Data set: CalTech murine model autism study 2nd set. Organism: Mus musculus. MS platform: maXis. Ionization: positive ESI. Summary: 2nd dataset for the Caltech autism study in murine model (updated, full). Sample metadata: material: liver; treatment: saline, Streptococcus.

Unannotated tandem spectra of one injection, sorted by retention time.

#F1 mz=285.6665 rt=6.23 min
strong (>30%): 215.119 224.124 233.131 263.159
medium (5-30%): 81.031 85.065 95.085 98.973 160.054 164.079 176.077 181.091 184.096 187.102 189.085 203.088 205.104 206.117 209.125 214.112 221.080 225.079 232.132 237.165 240.123 242.139 243.088 243.133 245.135 263.127 263.311 269.147 272.153

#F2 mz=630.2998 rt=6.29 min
strong (>30%): 538.251 556.261
medium (5-30%): 502.233 520.242 539.252 540.255 630.298
weak (<5%): 189.986 304.188 404.200 503.236 505.237 522.234 532.265 541.251 554.254

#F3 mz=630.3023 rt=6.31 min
strong (>30%): 538.254 556.265
medium (5-30%): 502.233 520.245 539.255 540.255 630.299
weak (<5%): 353.043 502.186 521.246 538.781 541.267 556.168 556.209 557.263

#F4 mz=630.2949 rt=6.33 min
strong (>30%): 520.239 538.250 556.261
medium (5-30%): 139.146 194.121 200.133 225.069 229.076 239.104 250.107 337.101 339.276 362.075 378.923 463.233 469.100 469.266 493.120 502.225 503.236 520.290 521.251 522.246 537.001 539.176 539.260 540.247 549.029 557.269 559.307 582.307 585.628 586.227 606.250 628.219
weak (<5%): 161.097

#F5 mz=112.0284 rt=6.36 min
strong (>30%): 93.021 112.028
medium (5-30%): 84.015 99.017 106.013 108.027

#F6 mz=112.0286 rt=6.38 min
strong (>30%): 112.028
medium (5-30%): 90.015 93.020 99.019
weak (<5%): 79.017 83.093 84.013 86.971 88.003 88.022 91.032 97.013 100.008 100.024 106.015 106.026 109.019 109.037 110.017

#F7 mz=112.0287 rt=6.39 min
strong (>30%): 93.020 112.029
medium (5-30%): 84.015 88.021 98.990 99.022 106.019 107.009

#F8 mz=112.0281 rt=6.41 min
strong (>30%): 93.021 112.028
medium (5-30%): 88.024 97.010 98.008 98.971 99.020 100.031 107.015
weak (<5%): 86.979

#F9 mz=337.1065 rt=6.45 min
strong (>30%): 337.106
medium (5-30%): 161.140 187.113 204.140 217.154 291.143 308.179 319.293 335.216
weak (<5%): 116.040 122.101 152.969 158.927 164.928 169.023 172.061 204.999 206.184 207.071 233.070 239.154 245.072 250.897 257.063 262.983 277.220 289.010 291.184 298.958 299.208 301.155 317.152 319.181 327.193 335.090

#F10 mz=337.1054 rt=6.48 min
strong (>30%): 337.108
medium (5-30%): 82.073 107.088 121.101 130.987 143.031 149.007 152.070 165.090 173.126 181.076 184.115 184.992 191.025 193.078 199.196 201.126 203.113 203.162 234.111 238.132 267.013 272.203 273.222 294.155 303.845 305.010 306.676 313.138 317.188 317.246 317.997 318.300 319.188 327.179 335.220

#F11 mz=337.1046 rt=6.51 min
strong (>30%): 337.107
medium (5-30%): 130.998 149.131 169.020 186.063 209.121 247.047 263.003 293.079 294.169 301.178 306.170 335.216
weak (<5%): 85.094 99.053 116.059 131.085 183.112 191.074 191.107 191.139 210.151 213.072 237.746 269.995 279.022 281.188 282.992 288.105 293.248 299.232 299.938 311.067 316.159 320.194 335.279

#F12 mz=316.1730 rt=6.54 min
strong (>30%): 233.128 270.150 279.154
medium (5-30%): 105.033 131.001 131.085 145.102 147.115 149.012 149.063 165.096 170.081 172.079 183.104 198.095 199.096 205.096 210.117 211.099 220.130 224.125 225.129 242.139 246.159 252.137 253.140 254.991 261.146 269.141 280.133 299.137 305.141 314.143 314.307
weak (<5%): 123.055 235.071

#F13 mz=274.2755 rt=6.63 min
strong (>30%): 274.275
medium (5-30%): 106.086 115.037 131.050 146.040 149.044 163.005 166.998 181.006 185.977 195.950 201.006 202.966 212.952 222.151 222.248 226.217 230.109 237.300 243.002 256.266 261.142 271.164
weak (<5%): 184.070 262.815

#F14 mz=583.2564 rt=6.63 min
strong (>30%): 297.124 583.255
medium (5-30%): 125.000 184.074 269.127 298.129 331.163 566.320 567.327
weak (<5%): 104.105 105.069 201.128 209.111 215.179 237.110 247.928 253.140 285.120 306.162 325.235 328.140 330.157 389.107 389.135 389.176 394.118 435.024 449.199 451.212 451.280 462.285 493.185 496.692 496.870 505.225 574.721

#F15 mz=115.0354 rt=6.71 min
strong (>30%): 88.020 90.947 92.026 92.994 93.023 95.016 95.955 96.030 101.022 104.011 104.906 104.948 107.029 113.024
medium (5-30%): 97.969 109.957

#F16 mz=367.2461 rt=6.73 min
strong (>30%): 367.249
medium (5-30%): 81.070 147.954 149.010 165.087 166.899 173.074 177.010 193.908 210.083 211.058 215.082 236.075 258.910 277.070 294.955 295.186 311.130 322.280 323.174 329.021 364.958 365.101 365.136 365.232
weak (<5%): 97.098 148.112 164.942 168.081 200.968 210.052 224.003 233.062 238.085 265.055 292.072

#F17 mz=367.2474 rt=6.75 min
strong (>30%): 367.247
medium (5-30%): 182.092 210.091 323.181 365.134
weak (<5%): 80.945 117.072 132.045 157.050 179.150 179.949 180.030 183.101 191.156 193.088 198.094 209.094 210.060 211.151 213.011 230.200 235.047 266.166 294.947 295.161 296.179 300.926 313.236 316.195 321.207 324.137 330.119 347.214 365.194 365.229 365.270

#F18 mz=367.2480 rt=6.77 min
strong (>30%): 81.056 114.088 130.934 149.022 182.101 197.113 210.097 242.941 255.105 255.201 281.218 285.206 292.151 295.179 314.100 320.201 323.151 323.174 327.193 348.007 350.312 351.168 363.171 365.115 365.157 365.274
medium (5-30%): 162.993 176.105 237.036 267.110 274.194 301.009 324.179 352.162 365.226

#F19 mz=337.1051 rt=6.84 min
strong (>30%): 176.108 289.191 337.106
medium (5-30%): 91.050 95.049 108.040 109.046 135.111 148.113 154.158 158.089 164.110 169.022 194.080 202.781 204.106 204.151 205.141 223.128 249.180 252.110 256.045 261.158 261.199 262.173 262.998 267.026 267.208 278.082 292.183 299.678 317.191 319.292 326.175 328.137 335.200

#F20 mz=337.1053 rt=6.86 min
strong (>30%): 337.103
medium (5-30%): 112.999 131.083 148.113 149.019 159.053 163.973 173.131 178.979 183.113 186.993 193.985 204.097 225.123 231.082 237.168 238.973 240.008 244.951 248.896 261.067 261.193 264.923 277.148 280.999 289.191 290.112 290.192 297.118 317.199 326.179 327.172 327.676 335.149 335.211
weak (<5%): 261.097

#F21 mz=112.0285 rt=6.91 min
strong (>30%): 112.028
medium (5-30%): 84.012 90.014 93.020 97.011 99.019 100.031
weak (<5%): 75.009 88.020 93.066 97.028 98.007 106.017 106.028 108.057

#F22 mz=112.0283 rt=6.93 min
strong (>30%): 112.029
medium (5-30%): 84.016 93.022 99.018 106.011
weak (<5%): 74.995 90.016 91.007 97.011 97.029 99.981 107.015 108.028

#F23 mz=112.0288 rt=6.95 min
strong (>30%): 112.029
medium (5-30%): 84.018 90.018 93.020 97.008 99.020 106.031
weak (<5%): 75.011 88.023 88.117 94.021 108.027

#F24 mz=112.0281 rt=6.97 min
strong (>30%): 112.029
medium (5-30%): 84.016 93.021 97.025 99.021 109.015
weak (<5%): 79.017 98.007 100.014 106.016 110.018

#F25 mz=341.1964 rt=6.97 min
strong (>30%): 149.059 163.110 267.121 285.132 323.184
medium (5-30%): 95.084 101.054 107.051 119.067 121.054 123.113 149.016 150.063 155.084 159.080 163.073 168.074 171.011 221.013 252.179 264.094 265.972 266.300 268.122 276.937 278.986 284.020 286.142 289.193 305.056 317.958 321.233 324.195 328.111 330.967 339.067

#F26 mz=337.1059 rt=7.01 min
strong (>30%): 335.221 337.105
medium (5-30%): 131.000 133.108 149.005 151.099 178.074 185.030 187.031 187.105 190.119 209.039 209.131 225.167 244.905 261.103 263.085 272.155 277.051 281.012 289.798 295.129 298.949 313.081 326.990
weak (<5%): 160.992 169.067 239.042 249.175 253.136 256.943 275.253 280.172 305.694 317.231 319.301

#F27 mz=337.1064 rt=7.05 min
strong (>30%): 337.103
medium (5-30%): 130.998 148.039 195.018 219.118 232.959 233.030 259.110 266.195 277.028 291.180 310.081 327.145 328.140 335.130 335.222
weak (<5%): 94.080 102.931 139.113 148.996 151.004 151.078 155.163 164.104 167.106 169.049 197.133 198.002 241.163 249.189 255.082 259.166 271.086 286.025 299.206 335.268

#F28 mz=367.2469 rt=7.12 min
strong (>30%): 365.140 367.248
medium (5-30%): 151.113 151.158 156.946 161.121 179.031 187.152 189.176 193.043 207.065 210.120 225.063 229.120 230.976 230.993 233.972 237.015 238.953 239.095 246.022 250.880 255.122 277.218 281.187 290.978 293.036 301.174 305.180 310.106 311.128 321.132 350.275 364.931 364.995 365.213

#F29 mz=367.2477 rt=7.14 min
strong (>30%): 367.245
medium (5-30%): 149.003 161.063 167.084 179.155 187.115 195.043 201.015 220.006 224.963 279.131 299.971 302.942 312.974 318.160 337.204 338.041 348.180 349.200 364.208 365.136
weak (<5%): 109.105 155.086 187.034 268.991 283.020 288.085 291.932 311.158 323.015 326.030 347.229 349.001 363.704

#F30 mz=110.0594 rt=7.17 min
strong (>30%): 87.006 96.007 110.055
medium (5-30%): 88.002 98.975 99.016

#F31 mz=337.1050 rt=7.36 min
strong (>30%): 335.223 337.107
medium (5-30%): 153.086 156.088 177.994 190.930 207.131 207.968 246.906 250.008 253.140 255.083 256.110 258.181 264.021 269.028 269.107 283.007 287.129 291.114 291.146 293.170 295.198 303.178 307.182 308.084 312.155 321.176 335.177
weak (<5%): 99.113 149.012 167.003 208.972 247.140 261.064 297.095

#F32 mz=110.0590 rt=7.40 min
strong (>30%): 79.019 87.004 88.951 93.000 95.029 96.010 99.012 100.012 110.059

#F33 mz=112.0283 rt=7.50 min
strong (>30%): 93.020 112.028
medium (5-30%): 84.014 90.016 97.012 97.027 99.020 100.010 101.015
weak (<5%): 79.994 81.006 88.027 100.030 102.007 102.025 105.033 106.033 110.012

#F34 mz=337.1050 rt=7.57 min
strong (>30%): 337.106
medium (5-30%): 116.983 185.977 205.038 211.103 220.970 224.136 240.107 243.038 243.146 257.055 260.004 275.046 284.156 286.159 289.119 293.114 335.129 335.185 335.220
weak (<5%): 169.018 317.205 335.259

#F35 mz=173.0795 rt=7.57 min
strong (>30%): 173.079
medium (5-30%): 112.026 115.036 131.930 148.982 149.018 149.938 150.013 150.048 153.069 157.087 167.001 170.035

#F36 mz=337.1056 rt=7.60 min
strong (>30%): 337.105
medium (5-30%): 132.985 149.010 152.074 155.107 166.986 168.117 171.926 191.101 197.099 236.951 239.955 242.998 262.915 275.180 304.668 328.129 335.219 335.379
weak (<5%): 184.072 184.943 187.147 205.005 218.979 221.075 232.063 243.082 243.170 246.988 266.095 282.897 293.035 302.235 304.777 305.080 321.259

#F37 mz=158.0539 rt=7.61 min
strong (>30%): 112.030
medium (5-30%): 121.035 131.064 131.086 155.974 156.040
weak (<5%): 131.975

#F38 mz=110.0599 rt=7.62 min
strong (>30%): 79.018 87.004 88.004 96.011 97.009 97.030 98.013 99.013 100.011 106.015 110.062

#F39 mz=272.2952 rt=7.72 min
strong (>30%): 272.293
medium (5-30%): 119.083 131.003 133.096 172.954 172.977 182.954 197.033 203.091 204.890 227.112 230.145 231.019 235.206 253.008 266.097 269.998

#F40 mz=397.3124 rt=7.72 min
strong (>30%): 397.315
medium (5-30%): 119.086 127.071 133.099 139.106 143.102 149.135 151.004 161.134 163.108 164.925 171.982 175.017 189.166 195.137 199.151 208.076 213.056 213.089 213.164 232.126 241.199 254.198 255.175 255.211 257.223 269.061 284.130 303.014 310.132 319.112 357.033 373.248 375.994 395.123 395.232
